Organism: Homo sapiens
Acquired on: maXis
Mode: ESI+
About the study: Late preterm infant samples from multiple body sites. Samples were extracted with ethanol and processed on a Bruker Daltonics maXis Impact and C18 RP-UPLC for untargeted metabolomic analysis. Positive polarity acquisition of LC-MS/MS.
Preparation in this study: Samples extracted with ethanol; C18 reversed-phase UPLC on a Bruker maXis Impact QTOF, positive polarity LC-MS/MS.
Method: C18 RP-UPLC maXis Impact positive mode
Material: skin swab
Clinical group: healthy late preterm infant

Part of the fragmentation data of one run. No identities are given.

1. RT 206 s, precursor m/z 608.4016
133.090 = 116
265.150 = 32
267.165 = 999
268.166 = 114
291.129 = 166
292.131 = 53
293.147 = 52
295.161 = 31
297.137 = 31
337.112 = 138
365.144 = 193
365.201 = 38
366.152 = 57

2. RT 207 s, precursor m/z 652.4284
89.063 = 69
133.091 = 175
177.118 = 83
337.115 = 999
338.118 = 180
635.405 = 61
652.428 = 30

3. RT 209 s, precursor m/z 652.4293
133.090 = 77
177.118 = 33
337.115 = 999
338.118 = 167

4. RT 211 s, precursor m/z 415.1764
145.070 = 66
167.075 = 98
173.065 = 147
190.070 = 59
205.092 = 150
209.056 = 75
217.092 = 118
227.067 = 291
245.077 = 939
246.080 = 79
263.088 = 999
264.092 = 109
281.099 = 50
415.177 = 77

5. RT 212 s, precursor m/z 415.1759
167.077 = 55
173.065 = 88
189.052 = 53
205.091 = 88
209.054 = 77
217.091 = 66
227.066 = 271
245.077 = 833
246.080 = 82
263.089 = 999
264.094 = 98
281.097 = 72
315.097 = 41
415.177 = 67

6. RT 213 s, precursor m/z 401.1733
167.076 = 262
211.101 = 999
212.104 = 151
217.094 = 179
229.099 = 166
245.078 = 230
247.105 = 101
249.099 = 123
263.090 = 270
291.110 = 104
315.095 = 171
355.183 = 112
383.175 = 284
399.318 = 100

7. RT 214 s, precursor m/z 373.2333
109.105 = 999
119.089 = 163
121.105 = 128
123.085 = 148
123.121 = 118
133.106 = 268
135.121 = 955
137.101 = 428
149.138 = 165
151.118 = 231
151.153 = 337
175.154 = 596
193.165 = 909
211.176 = 947

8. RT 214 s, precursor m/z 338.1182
133.108 = 205
263.092 = 221
336.158 = 208
336.196 = 254
338.119 = 999

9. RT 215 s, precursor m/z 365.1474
73.030 = 85
89.064 = 115
105.034 = 60
124.082 = 56
133.087 = 63
163.087 = 61
215.030 = 93
245.081 = 94
251.132 = 73
263.081 = 87
285.070 = 97
349.206 = 102
363.168 = 115
365.147 = 999

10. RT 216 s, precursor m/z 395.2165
105.038 = 44
107.054 = 54
133.089 = 34
151.081 = 46
178.072 = 73
197.050 = 48
215.031 = 36
245.078 = 65
263.092 = 54
393.212 = 72
395.215 = 999

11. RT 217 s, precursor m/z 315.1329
105.037 = 282
106.043 = 31
107.053 = 107
149.065 = 999
150.068 = 94

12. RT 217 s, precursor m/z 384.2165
149.065 = 80
177.125 = 82
277.103 = 102
307.161 = 102
381.705 = 195
382.213 = 98
384.217 = 999

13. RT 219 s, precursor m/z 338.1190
335.185 = 280
336.200 = 563
338.120 = 999

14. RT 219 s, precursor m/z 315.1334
105.037 = 377
107.053 = 245
133.069 = 189
149.065 = 999
150.069 = 104

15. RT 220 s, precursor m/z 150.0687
77.042 = 159
95.053 = 236
105.039 = 999
106.042 = 87

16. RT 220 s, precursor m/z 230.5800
77.042 = 55
95.053 = 114
105.038 = 999
106.040 = 99
149.065 = 584
150.068 = 101
160.997 = 183
163.034 = 57
179.008 = 363
181.045 = 35
197.020 = 680
198.022 = 55
215.030 = 939
216.033 = 82

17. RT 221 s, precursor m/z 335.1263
105.038 = 632
145.023 = 67
149.065 = 167
160.998 = 78
163.034 = 167
179.009 = 187
181.045 = 122
197.019 = 329
207.062 = 123
215.031 = 518
225.073 = 78
230.078 = 999
267.064 = 323
285.075 = 445

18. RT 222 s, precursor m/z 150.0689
77.042 = 166
95.053 = 263
105.039 = 999
106.043 = 83

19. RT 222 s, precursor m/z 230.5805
77.042 = 63
95.053 = 112
105.038 = 999
106.041 = 119
149.065 = 549
150.068 = 102
160.998 = 148
163.034 = 66
179.009 = 313
181.044 = 39
197.020 = 629
198.024 = 69
215.031 = 906
216.034 = 88

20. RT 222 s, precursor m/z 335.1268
105.038 = 688
145.023 = 68
149.065 = 164
160.997 = 83
163.034 = 169
179.009 = 187
181.045 = 123
197.020 = 360
207.062 = 119
215.031 = 524
225.073 = 96
230.079 = 999
267.064 = 330
285.075 = 461

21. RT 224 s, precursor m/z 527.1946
153.061 = 90
155.077 = 35
181.056 = 999
182.060 = 116
185.088 = 215
199.068 = 55
325.105 = 61

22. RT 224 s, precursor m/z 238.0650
77.043 = 98
95.053 = 122
105.038 = 999
106.041 = 91
132.978 = 70
148.996 = 114
149.064 = 458
150.990 = 810
163.085 = 65
169.002 = 390
195.018 = 54
212.994 = 195
230.995 = 52

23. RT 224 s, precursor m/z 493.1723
151.046 = 110
179.010 = 130
181.057 = 579
197.020 = 225
215.031 = 483
267.064 = 670
279.148 = 237
281.147 = 117
283.161 = 130
285.032 = 122
285.075 = 999
297.158 = 268
303.042 = 404
388.120 = 128

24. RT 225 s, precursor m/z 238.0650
77.042 = 106
95.054 = 60
105.038 = 999
132.978 = 52
149.066 = 172
150.988 = 478
169.002 = 107
181.044 = 33
194.978 = 45
195.021 = 73
197.021 = 41
212.992 = 202
213.993 = 35
231.000 = 75

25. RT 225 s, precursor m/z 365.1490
105.039 = 245
145.025 = 213
149.067 = 223
195.075 = 152
197.021 = 145
197.064 = 144
215.031 = 381
223.084 = 179
267.065 = 387
285.075 = 305
349.214 = 455
353.120 = 179
363.211 = 147
365.150 = 999

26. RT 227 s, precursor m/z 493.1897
151.044 = 169
179.008 = 51
181.055 = 50
197.020 = 93
215.030 = 127
267.064 = 205
279.151 = 46
281.145 = 54
283.096 = 162
285.075 = 339
301.106 = 999
302.111 = 123
303.041 = 170
319.117 = 222

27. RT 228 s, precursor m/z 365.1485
105.039 = 136
149.063 = 126
160.997 = 98
179.008 = 262
197.019 = 666
215.031 = 814
251.135 = 558
267.061 = 104
285.072 = 219
293.144 = 86
317.045 = 109
349.213 = 284
363.192 = 164
365.149 = 999

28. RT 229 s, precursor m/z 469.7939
89.063 = 800
102.073 = 209
105.037 = 228
131.089 = 192
133.089 = 849
144.082 = 363
149.064 = 261
177.119 = 433
233.087 = 438
251.092 = 207
261.118 = 999
262.119 = 258
467.244 = 234
467.275 = 487

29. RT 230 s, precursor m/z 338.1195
105.038 = 162
160.995 = 155
179.008 = 207
197.020 = 568
203.082 = 97
215.030 = 999
216.034 = 98
221.085 = 89
230.080 = 115
247.095 = 90
267.064 = 237
285.073 = 255
336.206 = 89
338.121 = 397

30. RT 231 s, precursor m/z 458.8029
89.063 = 96
133.091 = 309
149.062 = 96
177.119 = 131
233.086 = 999
234.092 = 84
247.097 = 102
249.158 = 144
251.169 = 64
263.096 = 68
267.063 = 80
285.072 = 73
301.107 = 65
457.258 = 58

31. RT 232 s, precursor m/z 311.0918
92.053 = 192
105.037 = 53
108.048 = 383
149.065 = 135
154.067 = 98
155.075 = 60
156.017 = 368
156.083 = 999
157.086 = 72
173.065 = 76
218.032 = 80
230.087 = 50
245.112 = 105
311.092 = 183

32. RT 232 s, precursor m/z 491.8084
89.063 = 675
133.091 = 999
144.079 = 285
149.066 = 187
177.119 = 419
179.005 = 181
215.030 = 339
221.140 = 229
233.082 = 291
267.064 = 269
285.076 = 574
301.109 = 297
303.039 = 267
303.154 = 176

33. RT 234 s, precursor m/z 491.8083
80.058 = 223
89.063 = 637
102.071 = 218
124.085 = 274
133.090 = 999
146.102 = 165
149.066 = 158
177.121 = 141
215.032 = 219
233.088 = 363
267.065 = 226
283.161 = 237
285.074 = 417
303.038 = 184

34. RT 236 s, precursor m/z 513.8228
89.062 = 427
109.106 = 264
124.086 = 167
127.044 = 139
133.092 = 999
135.121 = 227
137.102 = 197
177.119 = 348
193.165 = 211
211.178 = 487
215.030 = 167
221.147 = 144
233.086 = 577
305.146 = 880

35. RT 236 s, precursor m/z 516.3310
80.058 = 166
89.064 = 674
102.072 = 142
109.106 = 175
124.087 = 194
133.091 = 999
135.121 = 216
177.120 = 298
193.166 = 363
211.177 = 380
233.087 = 161
305.147 = 985
513.293 = 349
513.789 = 189

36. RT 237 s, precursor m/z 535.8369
89.064 = 595
133.091 = 999
144.082 = 365
146.100 = 88
155.107 = 98
166.097 = 274
177.120 = 536
188.108 = 92
221.150 = 131
277.109 = 109
325.136 = 254
337.114 = 216
375.213 = 93
533.314 = 137

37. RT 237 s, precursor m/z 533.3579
89.064 = 629
124.084 = 186
133.092 = 948
144.083 = 250
166.092 = 138
177.120 = 586
181.058 = 142
221.143 = 253
233.089 = 264
265.114 = 184
277.115 = 523
321.125 = 162
323.159 = 175
325.137 = 999

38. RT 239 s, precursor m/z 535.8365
80.058 = 259
89.063 = 474
102.071 = 198
124.085 = 244
131.076 = 199
133.091 = 999
144.083 = 170
146.098 = 202
177.118 = 571
233.085 = 139
261.113 = 224
325.136 = 799
326.142 = 244
337.113 = 229

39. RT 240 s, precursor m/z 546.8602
133.091 = 68
177.119 = 33
233.087 = 119
337.117 = 999
338.121 = 184

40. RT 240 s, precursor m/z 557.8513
87.050 = 109
89.064 = 392
124.084 = 191
133.092 = 999
144.082 = 265
149.064 = 140
155.107 = 168
166.098 = 121
177.119 = 481
188.112 = 109
259.098 = 112
277.108 = 208
337.123 = 107
371.096 = 96

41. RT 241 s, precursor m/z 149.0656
77.042 = 143
95.053 = 316
96.057 = 47
105.040 = 999
106.043 = 81
149.065 = 231

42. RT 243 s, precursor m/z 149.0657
77.042 = 123
95.053 = 248
96.058 = 30
105.040 = 999
106.042 = 81
149.066 = 177

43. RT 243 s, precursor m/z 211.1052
77.042 = 59
95.053 = 102
105.038 = 999
106.041 = 70
149.065 = 626
150.068 = 48

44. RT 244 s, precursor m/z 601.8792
89.063 = 447
124.084 = 91
133.091 = 999
144.085 = 259
155.105 = 95
166.097 = 135
177.120 = 428
188.110 = 121
221.146 = 157
337.116 = 155
365.149 = 172
389.059 = 77
407.074 = 274
409.072 = 84

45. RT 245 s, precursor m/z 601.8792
89.064 = 528
102.072 = 246
124.085 = 201
133.091 = 999
144.083 = 393
155.105 = 110
166.098 = 175
177.120 = 609
188.111 = 130
221.146 = 204
285.075 = 113
365.152 = 210
407.071 = 417
409.069 = 159

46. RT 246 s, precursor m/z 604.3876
89.063 = 988
102.073 = 646
124.084 = 418
133.091 = 999
144.080 = 409
155.105 = 312
177.121 = 672
188.114 = 285
291.166 = 273
337.118 = 709
338.121 = 268
365.152 = 828
409.067 = 418
601.345 = 247

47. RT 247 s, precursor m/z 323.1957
99.051 = 54
105.037 = 80
145.075 = 67
149.103 = 68
181.070 = 66
197.021 = 109
215.033 = 121
221.124 = 89
249.160 = 132
305.187 = 108
306.223 = 54
321.140 = 121
321.178 = 108
323.195 = 999

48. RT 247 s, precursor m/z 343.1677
95.054 = 43
105.038 = 834
106.041 = 55
123.122 = 39
133.104 = 49
145.075 = 71
147.089 = 45
149.067 = 64
163.041 = 48
163.082 = 999
164.085 = 114
221.126 = 287
239.137 = 76
265.153 = 43

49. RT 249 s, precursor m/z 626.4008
89.064 = 47
102.073 = 49
133.092 = 115
337.119 = 61
479.007 = 42
540.025 = 31
541.030 = 76
622.053 = 36
623.056 = 999
624.054 = 272

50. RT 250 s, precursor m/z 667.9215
89.063 = 328
102.072 = 158
124.084 = 177
133.092 = 999
144.085 = 150
146.101 = 199
177.120 = 405
188.110 = 121
221.146 = 158
323.192 = 140
337.118 = 111
351.190 = 137
351.232 = 203
622.051 = 124

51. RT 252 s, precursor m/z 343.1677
91.057 = 32
105.038 = 761
106.041 = 86
107.089 = 31
133.106 = 38
145.072 = 211
155.115 = 41
163.082 = 999
164.084 = 90
165.097 = 32
181.057 = 49
189.138 = 40
203.105 = 35
221.127 = 63

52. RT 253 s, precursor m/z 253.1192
125.112 = 205
126.017 = 95
128.031 = 201
139.011 = 91
142.140 = 159
153.028 = 999
154.033 = 56
155.025 = 243
170.055 = 622
171.057 = 64
172.053 = 146
178.023 = 65
184.164 = 118
195.048 = 61

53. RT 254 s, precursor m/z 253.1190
125.112 = 202
126.015 = 105
128.031 = 192
130.028 = 69
139.011 = 150
142.139 = 195
153.028 = 999
154.031 = 85
155.024 = 326
170.055 = 619
172.052 = 181
178.023 = 61
184.163 = 119
195.051 = 66

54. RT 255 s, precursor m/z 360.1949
105.038 = 731
106.043 = 77
119.090 = 41
125.100 = 49
147.048 = 46
149.068 = 50
163.082 = 999
164.084 = 146
179.074 = 45
181.066 = 43
181.130 = 39
333.149 = 37

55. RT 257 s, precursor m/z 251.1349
101.098 = 82
125.113 = 146
126.015 = 51
128.032 = 292
133.033 = 55
139.010 = 128
142.139 = 150
153.027 = 999
154.031 = 76
155.025 = 101
159.168 = 52
170.054 = 484
172.055 = 52
184.162 = 120

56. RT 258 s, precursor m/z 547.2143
233.088 = 140
335.196 = 60
337.118 = 999
338.121 = 217

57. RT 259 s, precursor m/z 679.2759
335.197 = 81
337.118 = 536
338.121 = 110
365.150 = 999
365.203 = 48
366.154 = 247
367.157 = 40

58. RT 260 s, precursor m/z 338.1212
105.037 = 119
160.997 = 92
179.009 = 106
197.020 = 137
215.030 = 143
335.194 = 241
336.200 = 999
338.118 = 351

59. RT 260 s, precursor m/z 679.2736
335.194 = 36
337.117 = 474
338.120 = 129
365.150 = 999
365.203 = 39
366.154 = 242
367.158 = 38

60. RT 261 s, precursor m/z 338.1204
105.037 = 586
109.067 = 321
125.094 = 265
149.069 = 645
167.078 = 878
215.030 = 786
230.074 = 262
335.193 = 662
336.202 = 999

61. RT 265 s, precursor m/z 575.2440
261.119 = 325
262.122 = 54
337.116 = 999
338.120 = 213
365.148 = 61

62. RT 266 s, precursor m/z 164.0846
77.042 = 155
95.053 = 280
105.039 = 999
106.041 = 78

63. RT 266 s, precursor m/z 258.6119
105.037 = 999
106.041 = 111
163.082 = 394
164.084 = 31
179.008 = 92
197.019 = 232
198.022 = 31
215.032 = 275
216.034 = 49
233.045 = 39

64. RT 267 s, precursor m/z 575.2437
261.119 = 315
262.122 = 45
337.116 = 999
338.119 = 222
365.147 = 113

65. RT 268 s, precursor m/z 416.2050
89.063 = 31
105.038 = 124
145.055 = 59
149.065 = 999
150.070 = 91
189.086 = 31
193.096 = 41
233.110 = 55

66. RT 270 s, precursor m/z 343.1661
105.037 = 986
105.075 = 75
106.040 = 45
119.090 = 42
125.102 = 39
159.122 = 37
163.082 = 999
163.118 = 37
164.085 = 136
197.023 = 38
209.080 = 34
215.030 = 68
295.096 = 36
313.110 = 38

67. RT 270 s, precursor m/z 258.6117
95.053 = 49
105.037 = 999
106.041 = 97
160.996 = 78
163.081 = 429
164.084 = 46
179.008 = 177
197.020 = 370
215.030 = 506
216.033 = 47
233.041 = 40

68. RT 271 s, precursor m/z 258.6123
95.054 = 39
105.038 = 999
106.041 = 94
160.997 = 92
163.081 = 424
164.084 = 55
179.008 = 210
197.020 = 381
198.024 = 37
211.035 = 42
215.030 = 637
216.034 = 45

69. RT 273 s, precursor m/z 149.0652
77.042 = 161
95.054 = 263
105.038 = 999
106.041 = 108
149.064 = 256

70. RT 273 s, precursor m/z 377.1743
105.037 = 241
160.996 = 38
163.080 = 37
179.007 = 136
191.067 = 53
197.019 = 208
197.091 = 32
209.077 = 81
215.030 = 315
249.108 = 38
258.110 = 999
259.112 = 36
295.095 = 160
313.107 = 222

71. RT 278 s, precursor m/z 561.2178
179.008 = 100
197.018 = 210
215.030 = 301
255.063 = 72
261.121 = 109
295.095 = 413
296.099 = 90
313.105 = 540
314.110 = 69
323.090 = 999
323.193 = 61
324.095 = 137
341.102 = 801
342.105 = 117

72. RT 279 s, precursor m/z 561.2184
179.007 = 99
197.018 = 219
215.030 = 242
261.116 = 171
295.097 = 420
313.106 = 482
314.112 = 50
323.091 = 999
323.190 = 61
324.096 = 147
341.102 = 699
342.106 = 133
353.237 = 50
399.124 = 52

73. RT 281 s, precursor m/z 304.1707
105.036 = 402
173.054 = 102
179.008 = 281
191.064 = 213
197.018 = 430
209.076 = 124
215.030 = 999
216.032 = 108
229.081 = 173
231.098 = 229
243.097 = 166
247.095 = 389
269.116 = 310
287.125 = 442

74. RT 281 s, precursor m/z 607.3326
247.093 = 71
261.119 = 122
269.115 = 81
287.125 = 88
351.194 = 93
365.148 = 149
366.150 = 245
367.154 = 71
369.206 = 725
370.210 = 124
387.217 = 999
388.221 = 203
389.223 = 51
607.331 = 60

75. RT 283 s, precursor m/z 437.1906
105.038 = 45
133.109 = 32
149.065 = 46
175.114 = 46
191.076 = 32
215.030 = 53
272.097 = 32
317.143 = 88
319.156 = 35
377.170 = 168
417.276 = 63
435.174 = 999
435.280 = 454
437.191 = 163

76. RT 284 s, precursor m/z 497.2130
259.101 = 145
261.117 = 999
262.121 = 125
377.167 = 39
437.190 = 62
497.212 = 69

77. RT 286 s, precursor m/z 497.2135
117.074 = 54
175.117 = 52
259.101 = 999
260.105 = 144
261.117 = 818
262.120 = 116
317.145 = 46
377.167 = 112
437.189 = 148
438.193 = 46
497.210 = 150

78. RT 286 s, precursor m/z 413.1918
95.053 = 101
105.038 = 207
125.097 = 73
129.075 = 57
149.064 = 999
150.069 = 114
179.005 = 87
189.118 = 59
197.023 = 66
209.127 = 81
227.138 = 66
235.140 = 125
259.099 = 136
261.119 = 95

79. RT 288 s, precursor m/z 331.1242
105.037 = 278
149.064 = 999
150.068 = 105
331.124 = 102

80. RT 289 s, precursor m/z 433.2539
97.104 = 220
107.088 = 104
125.099 = 461
149.064 = 255
153.096 = 116
171.106 = 305
175.117 = 222
189.118 = 532
227.134 = 829
228.138 = 125
235.140 = 387
245.146 = 999
246.148 = 148
377.166 = 107

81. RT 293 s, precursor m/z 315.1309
105.036 = 355
149.064 = 999
150.066 = 91
209.066 = 147
253.092 = 30

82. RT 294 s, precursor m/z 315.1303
105.036 = 327
149.063 = 999
150.067 = 102
209.065 = 104

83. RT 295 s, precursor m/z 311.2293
93.073 = 56
105.037 = 552
109.104 = 77
123.084 = 54
131.086 = 47
149.064 = 999
149.102 = 49
165.093 = 48
179.008 = 93
193.126 = 78
209.066 = 78
215.027 = 79
293.220 = 103
309.209 = 44

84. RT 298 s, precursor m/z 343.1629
95.089 = 37
105.037 = 987
106.041 = 90
107.091 = 46
123.084 = 45
135.049 = 186
147.123 = 48
149.065 = 119
150.067 = 44
163.080 = 999
164.079 = 74
179.073 = 206
215.028 = 89
285.106 = 54

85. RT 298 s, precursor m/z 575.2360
261.116 = 446
262.119 = 80
337.112 = 999
338.116 = 227
365.145 = 208
366.146 = 39
367.130 = 31

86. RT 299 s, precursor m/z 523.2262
117.072 = 115
143.087 = 89
201.132 = 198
215.027 = 91
261.115 = 89
283.144 = 91
343.158 = 117
403.181 = 314
463.204 = 839
464.203 = 133
520.332 = 130
521.312 = 157
521.347 = 194
523.226 = 999

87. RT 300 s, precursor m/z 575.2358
259.100 = 31
261.116 = 496
262.120 = 66
337.112 = 999
338.116 = 176
339.117 = 35
365.144 = 159
366.149 = 36

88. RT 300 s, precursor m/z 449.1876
105.035 = 16
149.062 = 23
149.103 = 28
179.005 = 16
191.112 = 18
193.122 = 38
197.021 = 23
215.027 = 29
247.088 = 18
333.100 = 105
447.246 = 41
449.188 = 999

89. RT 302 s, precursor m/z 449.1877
125.098 = 14
149.064 = 12
189.113 = 14
193.124 = 12
227.131 = 18
233.084 = 28
241.147 = 12
245.143 = 16
257.105 = 12
261.114 = 17
333.101 = 227
334.103 = 39
447.252 = 15
449.187 = 999

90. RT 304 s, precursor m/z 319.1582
105.036 = 98
149.066 = 63
150.066 = 67
151.069 = 69
179.006 = 46
197.016 = 73
197.120 = 192
215.030 = 64
261.115 = 36
319.158 = 999

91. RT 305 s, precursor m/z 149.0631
77.042 = 75
95.051 = 396
105.038 = 999
106.045 = 61
149.061 = 207
